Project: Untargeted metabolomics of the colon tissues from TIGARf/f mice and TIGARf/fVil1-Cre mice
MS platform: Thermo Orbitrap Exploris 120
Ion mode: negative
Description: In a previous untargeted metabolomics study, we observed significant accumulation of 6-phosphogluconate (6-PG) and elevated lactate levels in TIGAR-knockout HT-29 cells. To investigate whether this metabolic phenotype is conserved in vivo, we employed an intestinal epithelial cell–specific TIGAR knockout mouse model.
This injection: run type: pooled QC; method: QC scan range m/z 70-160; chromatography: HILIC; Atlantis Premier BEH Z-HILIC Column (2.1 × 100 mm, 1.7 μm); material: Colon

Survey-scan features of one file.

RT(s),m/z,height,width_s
593,136.0153,8.2e3,4
594,135.0424,1.3e5,2
594,118.0159,8.9e4,2
594,112.0153,4.5e4,2
594,92.0254,2.2e4,3
594,92.0128,4.1e4,2
594,82.0285,2.6e4,4
594,108.0315,3.9e4,7
595,84.9906,1.2e5,3
595,135.0424,1.3e5,3
595,118.0159,8.6e4,1
595,136.0264,4.9e4,4
596,80.0016,1.3e5,5
596,117.0207,9.2e4,3
596,90.0097,2.5e4,4
596,136.0153,8.9e3,3
596,144.0315,6.6e4,5
596,92.0128,4.4e4,3
596,93.0099,6.9e3,1
597,106.0285,2.6e4,3
597,107.0239,2.6e4,3
598,106.0285,2.4e4,1
598,84.9906,1.2e5,2
598,79.0176,3.3e4,2
598,90.0097,2.5e4,3
599,82.0285,2.6e4,4
